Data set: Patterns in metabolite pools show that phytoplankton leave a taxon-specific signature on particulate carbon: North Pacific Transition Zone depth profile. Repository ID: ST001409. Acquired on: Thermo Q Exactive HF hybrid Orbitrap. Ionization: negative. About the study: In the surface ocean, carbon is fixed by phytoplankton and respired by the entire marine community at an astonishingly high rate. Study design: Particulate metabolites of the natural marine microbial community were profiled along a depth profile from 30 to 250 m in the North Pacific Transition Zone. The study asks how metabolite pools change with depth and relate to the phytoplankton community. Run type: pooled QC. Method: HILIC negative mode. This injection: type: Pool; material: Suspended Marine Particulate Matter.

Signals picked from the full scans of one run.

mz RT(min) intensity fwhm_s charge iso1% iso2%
60.008 21.43 2.6e6 45 - - -
76.990 21.44 1.1e6 391 - - -
60.983 21.44 1.1e6 7 - - -
133.984 21.44 5.3e5 202 - - -
74.993 21.46 7.2e6 397 - - -
102.988 21.46 6.8e5 171 - - -
60.992 21.50 6.7e8 642 1 1 -
106.040 21.50 3.6e6 6 - - -
114.935 21.50 7.3e5 28 - - -
60.967 21.62 1.5e6 7 - - -
60.983 21.62 1.1e6 14 - - -
61.017 21.62 9.0e5 20 - - -
60.869 21.64 7.4e5 4 - - -
61.018 21.64 5.0e5 5 - - -
90.970 21.70 2.0e6 41 - - -
60.870 21.73 6.8e5 6 - - -
60.983 21.74 9.4e5 9 - - -
60.869 21.85 6.9e5 7 - - -
90.970 21.87 1.9e6 9 - - -
60.983 21.91 1.1e6 15 - - -
106.040 21.97 5.2e7 3 1 5 -
107.035 21.97 2.0e7 4 - - -
109.040 21.97 1.9e7 3 1 5 -
122.035 21.97 1.2e7 3 - - -
91.029 21.97 1.1e7 3 - - -
136.051 21.97 8.2e6 3 - - -
134.035 21.97 8.0e6 3 - - -
145.051 21.97 7.4e6 4 - - -
148.051 21.97 7.3e6 3 - - -
132.056 21.97 5.7e6 4 - - -
131.035 21.97 5.5e6 4 - - -
124.051 21.97 4.7e6 3 - - -
90.009 21.97 4.7e6 5 - - -
163.062 21.97 4.6e6 4 - - -
105.045 21.97 4.1e6 4 - - -
119.024 21.97 4.1e6 4 - - -
118.040 21.97 3.9e6 5 - - -
121.040 21.97 3.9e6 3 - - -
121.051 21.97 3.5e6 4 - - -
120.056 21.97 3.5e6 4 - - -
175.062 21.97 3.4e6 3 - - -
130.040 21.97 3.4e6 4 - - -
150.067 21.97 3.4e6 3 - - -
133.051 21.97 3.2e6 4 - - -
123.055 21.97 3.1e6 4 - - -
81.045 21.97 2.8e6 3 - - -
149.046 21.97 2.6e6 3 - - -
159.067 21.97 2.4e6 4 - - -
146.035 21.97 2.4e6 5 - - -
162.067 21.97 2.4e6 5 - - -
82.040 21.97 2.3e6 3 - - -
161.046 21.97 2.3e6 3 - - -
133.040 21.97 2.2e6 5 - - -
160.051 21.97 2.1e6 6 - - -
166.062 21.97 2.1e6 3 - - -
111.055 21.97 2.1e6 3 - - -
116.024 21.97 2.0e6 3 - - -
189.078 21.97 2.0e6 6 - - -
173.046 21.97 2.0e6 5 - - -
177.078 21.97 2.0e6 5 - - -
187.062 21.97 1.9e6 5 - - -
138.067 21.97 1.8e6 3 - - -
171.067 21.97 1.8e6 4 - - -
191.057 21.97 1.8e6 6 - - -
147.067 21.97 1.8e6 5 - - -
202.073 21.97 1.7e6 6 - - -
205.073 21.97 1.3e6 6 - - -
135.056 21.97 1.2e6 5 - - -
172.062 21.97 1.1e6 5 - - -
108.056 21.97 1.0e6 5 - - -
216.089 21.97 9.5e5 6 - - -
214.072 21.97 9.4e5 5 - - -
158.046 21.97 8.9e5 7 - - -
160.062 21.97 8.4e5 7 - - -
